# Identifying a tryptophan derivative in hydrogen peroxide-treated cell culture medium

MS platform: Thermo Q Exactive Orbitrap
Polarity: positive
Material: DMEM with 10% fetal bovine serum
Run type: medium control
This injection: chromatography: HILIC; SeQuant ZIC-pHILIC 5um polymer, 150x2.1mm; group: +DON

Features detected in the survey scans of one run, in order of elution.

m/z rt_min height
199.1799 0.19 4.4e5
171.1487 0.23 1.2e6
114.0915 0.25 1.1e6
146.9800 1.67 8.2e5
144.9819 1.85 1.8e6
128.9534 2.20 5.9e5
73.0766 2.35 7.1e5
98.0717 2.35 6.9e5
101.0713 2.35 4.6e5
84.0562 2.35 4.2e5
234.0764 2.40 7.1e5
104.0709 2.40 7.1e5
171.1124 2.42 1.1e6
213.0979 2.44 5.9e5
654.3304 2.58 3.8e6
504.3224 2.58 1.4e6
538.5181 2.58 6.1e5
760.5832 2.61 6.2e6
810.5988 2.61 2.1e6
786.5990 2.61 2.0e6
746.6044 2.61 1.8e6
808.5832 2.61 1.8e6
794.6033 2.61 1.3e6
788.6150 2.61 1.2e6
766.5729 2.61 1.2e6
768.5883 2.61 1.2e6
734.5686 2.61 1.2e6
792.5879 2.61 6.9e5
680.4787 2.61 5.4e5
637.3036 2.61 4.9e5
746.5688 2.61 4.7e5
724.5262 2.61 4.7e5
770.6048 2.61 4.6e5
351.2421 2.61 4.6e5
806.5676 2.61 4.4e5
371.3142 2.64 3.9e7
388.3407 2.64 2.9e7
782.5675 2.64 2.9e6
732.5522 2.64 2.3e6
758.5677 2.64 1.7e6
391.2828 2.64 1.6e6
416.3721 2.64 1.4e6
440.3146 2.64 1.1e6
744.5886 2.64 1.1e6
718.5729 2.64 1.0e6
772.6198 2.64 9.9e5
453.4038 2.64 8.1e5
706.5367 2.64 7.2e5
780.5519 2.64 5.9e5
794.6251 2.64 5.4e5
437.4090 2.64 5.0e5
520.3675 2.64 4.3e5
366.3720 2.68 5.1e6
364.3562 2.68 2.2e6
101.0601 2.68 6.2e5
338.3407 2.71 1.7e7
300.1978 2.71 2.1e6
354.3355 2.71 2.0e6
425.3725 2.71 1.2e6
384.7709 2.71 6.3e5
397.3776 2.71 5.8e5
387.2782 2.71 4.9e5
312.3251 2.74 2.6e6
362.3406 2.74 2.2e6
399.2495 2.74 1.9e6
310.3095 2.74 1.7e6
347.2471 2.74 1.7e6
350.3042 2.74 1.3e6
352.3199 2.74 1.2e6
308.2938 2.74 1.1e6
360.3249 2.74 1.1e6
452.3205 2.74 9.5e5
405.2887 2.74 8.3e5
449.2642 2.74 8.1e5
504.3359 2.74 7.7e5
336.3250 2.74 5.4e5
298.3096 2.74 5.2e5
477.2955 2.74 5.2e5
174.1273 2.77 2.4e7
326.3045 2.77 4.8e6
284.2940 2.77 4.7e6
466.1742 2.77 8.9e5
307.1894 2.77 7.5e5
256.8497 2.77 6.0e5
408.3670 2.77 4.9e5
328.3201 2.81 1.3e7
393.2847 2.81 5.6e6
371.2472 2.81 1.5e6
306.2782 2.81 1.4e6
376.2582 2.81 1.2e6
348.2886 2.81 1.1e6
369.3463 2.81 1.0e6
270.2783 2.81 1.0e6
293.1901 2.81 9.5e5
295.2259 2.81 7.1e5
340.2835 2.81 5.0e5
305.1737 2.81 4.7e5
416.2266 2.81 4.2e5
300.2888 2.84 2.4e7
282.2783 2.84 3.3e6
432.2368 2.84 2.6e6
259.1897 2.84 2.0e6
316.1357 2.84 1.7e6
279.2310 2.84 1.3e6
311.1843 2.84 1.0e6
328.2472 2.84 7.1e5
500.3780 2.84 7.0e5
118.0653 2.84 6.7e5
277.7110 2.84 6.3e5
286.2368 2.84 6.3e5
326.2105 2.84 5.3e5
314.3044 2.84 5.2e5
298.2731 2.84 4.9e5
404.2056 2.87 4.7e7
387.1789 2.87 3.2e7
331.2159 2.87 2.2e7
267.1219 2.87 3.0e6
105.0702 2.87 2.7e6
149.0231 2.87 2.6e6
272.2575 2.87 1.9e6
272.2000 2.87 1.6e6
307.2158 2.87 1.4e6
177.0543 2.87 1.4e6
442.3362 2.87 1.3e6
121.0649 2.87 1.0e6
223.0959 2.87 1.0e6
280.2627 2.87 1.0e6
430.2018 2.87 9.7e5
256.2626 2.87 7.0e5
508.1792 2.87 6.6e5
703.5734 2.87 6.4e5
91.0547 2.87 4.9e5
243.1824 2.90 6.2e6
384.2945 2.90 1.7e6
258.2056 2.90 7.6e5
302.2315 2.90 4.5e5
232.1690 2.93 1.3e6
209.0592 2.93 7.6e5
241.0852 2.93 6.5e5
210.1345 2.93 5.9e5
288.1044 2.96 7.7e6
316.2109 2.96 3.8e6
256.1688 2.96 1.3e6
194.1396 2.96 5.0e5
178.1118 2.96 4.7e5
272.1270 2.96 4.3e5
300.1586 2.98 4.2e7
524.3698 2.98 5.7e6
228.1953 2.98 3.1e6
309.2262 2.98 2.0e6
522.3541 2.98 1.9e6
295.1797 2.98 1.7e6
206.0663 2.98 1.5e6
326.2527 2.98 1.4e6
243.6840 2.98 1.4e6
116.0530 2.98 1.2e6
335.2109 2.98 1.1e6
331.2044 2.98 8.9e5
213.0905 2.98 5.9e5
358.9787 2.98 4.8e5
246.1481 2.98 4.4e5
199.1800 3.01 2.1e6
258.1480 3.01 1.5e6
243.1267 3.01 9.5e5
251.9802 3.01 5.8e5
496.3383 3.05 7.3e6
203.1208 3.05 7.0e5
328.2319 3.05 4.8e5
225.1955 3.08 1.8e7
229.1364 3.08 5.9e6
251.1846 3.08 3.7e6
187.1260 3.08 2.8e6
88.0220 3.08 1.2e6
202.1221 3.08 9.9e5
284.2058 3.11 1.4e6
178.0352 3.11 1.3e6
220.0456 3.11 1.1e6
351.1547 3.11 9.7e5
267.1796 3.11 6.4e5
497.3418 3.13 1.6e6
213.1591 3.16 6.5e7
222.1119 3.16 1.6e6
476.3052 3.16 6.2e5
196.1439 3.16 5.7e5
223.1534 3.16 5.4e5
171.1487 3.19 3.6e7
217.1000 3.19 1.2e6
270.1901 3.19 6.9e5
213.2153 3.19 6.5e5
213.1040 3.19 4.5e5
244.1900 3.21 5.4e6
226.1796 3.21 3.6e6
432.2791 3.21 1.1e6
215.0956 3.21 8.1e5
340.2318 3.21 4.4e5
324.0824 3.23 1.5e6
343.2944 3.23 1.3e6
282.0720 3.23 1.0e6
175.0896 3.23 9.6e5
209.1379 3.23 4.8e5
